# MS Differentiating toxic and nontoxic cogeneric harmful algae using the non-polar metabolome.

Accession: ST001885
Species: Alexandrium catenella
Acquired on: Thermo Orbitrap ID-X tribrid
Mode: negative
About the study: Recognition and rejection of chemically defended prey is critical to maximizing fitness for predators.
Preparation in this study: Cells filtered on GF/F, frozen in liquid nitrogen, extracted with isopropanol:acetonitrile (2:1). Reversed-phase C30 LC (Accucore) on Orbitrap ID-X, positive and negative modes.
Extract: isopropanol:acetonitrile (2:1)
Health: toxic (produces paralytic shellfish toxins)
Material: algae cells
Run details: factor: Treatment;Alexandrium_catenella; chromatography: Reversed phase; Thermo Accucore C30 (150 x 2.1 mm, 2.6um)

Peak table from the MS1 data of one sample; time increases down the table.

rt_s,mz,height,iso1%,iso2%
145,606.441,2.6e5,-,-
145,325.184,2.5e5,-,-
145,413.247,2.5e5,-,-
145,553.389,2.4e5,-,-
145,831.504,2.4e5,-,-
145,1030.638,2.4e5,-,-
145,779.462,2.3e5,-,-
145,845.527,2.3e5,-,-
145,883.510,2.3e5,-,-
145,929.494,2.3e5,-,-
145,789.429,2.1e5,-,-
145,469.318,2.1e5,-,-
145,597.413,2.0e5,-,-
145,1333.809,1.9e5,-,-
145,913.499,1.9e5,-,-
145,735.433,1.9e5,-,-
145,641.440,1.9e5,-,-
145,665.355,1.8e5,-,-
145,702.462,1.8e5,-,-
145,825.501,1.8e5,-,-
145,777.446,1.7e5,-,-
145,909.578,1.6e5,-,-
145,862.569,1.6e5,-,-
145,1725.524,1.4e5,-,-
145,863.436,1.0e5,-,-
145,553.376,9.6e4,-,-
145,875.483,9.2e4,-,-
145,786.387,5.3e5,28,-
145,427.201,3.6e5,-,-
145,897.504,3.1e5,51,-
145,869.575,3.0e5,51,-
145,285.244,2.8e5,-,-
145,435.279,2.5e5,-,-
145,471.333,2.5e5,-,-
145,884.510,2.5e5,100,-
145,689.448,1.9e5,-,-
145,815.472,1.8e5,-,-
145,967.567,1.8e5,-,-
145,701.430,1.8e5,-,-
145,709.436,1.5e5,-,-
145,423.294,1.4e5,-,-
145,405.301,1.3e5,-,-
145,428.270,1.3e5,-,-
145,767.441,1.3e5,-,-
145,781.477,1.2e5,-,-
145,311.169,1.1e5,-,-
145,895.489,9.7e4,-,-
145,1850.262,9.1e4,-,-
145,826.532,9.1e4,-,-
146,812.517,3.5e5,-,-
146,903.552,3.5e5,-,-
146,973.517,2.4e5,53,-
146,683.355,2.1e5,-,-
146,455.192,1.9e5,-,-
146,1008.607,1.7e5,-,-
146,750.410,1.6e5,-,-
146,509.422,1.4e5,-,-
146,813.494,1.1e5,-,-
146,837.548,9.9e4,-,-
146,501.315,9.6e4,-,-
146,1018.547,4.8e5,-,-
146,552.392,4.1e5,35,-
146,693.548,3.5e5,44,-
146,542.363,3.4e5,39,-
146,953.533,3.2e5,60,-
146,156.981,2.8e5,-,-
146,1297.623,2.7e5,-,-
146,748.486,1.9e5,-,-
146,874.517,1.6e5,-,-
146,853.580,1.3e5,-,-
146,669.376,1.0e5,-,-
146,592.425,1.0e5,-,-
146,849.501,9.0e4,-,-
147,746.470,4.0e5,36,-
147,655.159,3.8e5,25,-
147,811.505,3.4e5,-,-
147,618.365,2.8e5,35,-
147,883.590,2.7e5,52,-
147,438.267,2.5e5,-,-
147,665.406,2.4e5,-,-
147,908.575,2.2e5,-,-
147,937.606,2.0e5,-,-
147,827.517,1.9e5,55,-
147,981.177,1.8e5,-,-
147,845.472,1.7e5,66,-
147,1251.824,1.6e5,74,-
147,313.079,1.5e5,-,-
147,1095.155,1.4e5,-,-
147,441.370,1.3e5,-,-
147,731.413,1.2e5,-,-
147,810.574,1.1e5,-,-
147,889.451,1.0e5,-,-
147,653.344,3.8e5,55,-
147,892.580,3.3e5,51,-
147,972.583,3.3e5,54,27
147,755.381,2.0e5,-,-
147,867.559,1.7e5,-,-
147,975.583,1.6e5,-,-
147,381.280,1.6e5,-,-
147,345.104,1.6e5,-,-
